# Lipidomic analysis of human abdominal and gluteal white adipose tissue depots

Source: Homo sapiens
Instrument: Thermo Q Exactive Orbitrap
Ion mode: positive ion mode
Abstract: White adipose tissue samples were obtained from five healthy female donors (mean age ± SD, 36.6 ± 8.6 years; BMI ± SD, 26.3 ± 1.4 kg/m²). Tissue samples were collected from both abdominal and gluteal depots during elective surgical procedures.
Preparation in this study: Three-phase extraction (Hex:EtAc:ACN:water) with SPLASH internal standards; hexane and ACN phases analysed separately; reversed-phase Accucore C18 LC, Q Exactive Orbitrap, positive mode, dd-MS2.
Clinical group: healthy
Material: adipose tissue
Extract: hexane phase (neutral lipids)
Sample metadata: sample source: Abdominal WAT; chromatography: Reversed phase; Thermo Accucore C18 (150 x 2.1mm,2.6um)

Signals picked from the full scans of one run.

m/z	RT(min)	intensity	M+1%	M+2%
656.5831	27.78	7.9e4	-	-
638.3102	27.78	7.8e4	-	-
402.8253	27.83	1.9e5	-	-
1020.9913	27.83	1.8e5	75	-
359.8596	27.83	1.1e5	-	-
416.3549	27.83	9.6e4	-	-
291.8722	27.83	9.5e4	-	-
912.8089	27.83	8.3e4	-	-
1101.0544	27.88	2.1e5	84	-
411.1730	27.88	1.8e5	-	-
333.3006	27.88	1.0e5	-	-
486.3798	27.88	9.0e4	-	-
475.4157	27.88	8.5e4	-	-
341.2330	27.88	7.3e4	-	-
251.0007	27.92	3.2e5	-	-
427.8475	27.92	1.7e5	-	-
764.6416	27.92	9.7e4	-	-
363.1724	27.92	9.3e4	-	-
276.8791	27.92	8.0e4	-	-
627.5410	27.92	7.2e4	-	-
429.8444	27.96	1.1e5	-	-
916.7971	27.96	1.0e5	-	-
860.7721	27.96	9.7e4	-	-
280.1631	28.05	3.0e5	-	-
1075.0390	28.05	2.5e5	73	-
328.0121	28.05	1.7e5	-	-
726.6252	28.05	7.2e4	-	-
286.9589	28.10	3.7e5	-	-
288.9559	28.10	1.2e5	-	-
334.8376	28.10	1.1e5	-	-
655.5722	28.10	8.2e4	-	-
261.2220	28.10	7.8e4	-	-
846.4868	28.14	9.0e4	-	-
480.3695	28.14	7.9e4	-	-
315.2537	28.19	1.3e5	-	-
557.4464	28.19	9.2e4	-	-
365.2786	28.19	7.5e4	-	-
400.8284	28.23	1.9e5	-	-
750.6265	28.23	7.6e4	-	-
363.2536	28.28	1.7e5	-	-
252.0507	28.28	1.2e5	-	-
325.2009	28.28	9.5e4	-	-
753.6446	28.28	8.8e4	-	-
615.4868	28.28	8.7e4	-	-
652.5532	28.28	7.2e4	-	-
267.1725	28.32	2.0e5	-	-
497.8321	28.32	9.4e4	-	-
446.3484	28.32	8.9e4	-	-
335.2572	28.32	7.9e4	-	-
303.1585	28.32	7.6e4	-	-
777.8145	28.32	7.2e4	-	-
447.3478	28.37	3.4e5	-	-
298.3475	28.37	1.4e5	-	-
469.3941	28.37	1.2e5	-	-
371.1020	28.37	9.7e4	-	-
865.8057	28.37	8.2e4	-	-
903.7489	28.41	1.2e5	-	-
285.2987	28.41	9.7e4	-	-
251.1637	28.41	9.6e4	-	-
571.4619	28.46	1.3e5	-	-
453.3990	28.46	8.9e4	-	-
656.5827	28.46	6.7e4	-	-
672.5262	28.46	6.5e4	-	-
702.5381	28.50	1.1e5	-	-
341.0943	28.50	7.7e4	-	-
353.2308	28.50	6.7e4	-	-
646.3813	28.55	4.1e5	-	-
619.3534	28.59	1.0e5	-	-
275.2012	28.59	8.5e4	-	-
261.2219	28.59	7.9e4	-	-
324.2177	28.59	7.0e4	-	-
286.9078	28.59	6.8e4	-	-
340.2937	28.64	7.7e4	-	-
464.3753	28.64	7.7e4	-	-
470.8131	28.68	1.4e5	-	-
442.3709	28.68	1.1e5	-	-
614.5691	28.68	8.6e4	-	-
832.2422	28.68	7.6e4	-	-
325.2377	28.68	7.4e4	-	-
476.3300	28.68	7.0e4	-	-
468.8162	28.72	1.6e5	-	-
552.1983	28.72	1.1e5	-	-
541.4516	28.72	9.0e4	-	-
452.2349	28.72	8.0e4	-	-
329.0057	28.81	1.6e6	-	-
844.7415	28.81	8.0e4	-	-
753.6447	28.81	7.4e4	-	-
371.3274	28.90	9.3e4	-	-
303.1585	28.90	9.0e4	-	-
341.2328	28.90	7.8e4	-	-
742.7635	28.90	7.5e4	-	-
284.9619	28.99	3.6e5	-	-
592.5426	28.99	1.1e5	-	-
656.5827	29.03	7.7e4	-	-
299.1475	29.03	7.2e4	-	-
426.2191	29.08	7.8e4	-	-
399.2516	29.12	2.5e5	-	-
369.8886	29.12	2.2e5	-	-
258.1366	29.12	9.7e4	-	-
300.2176	29.21	7.9e4	-	-
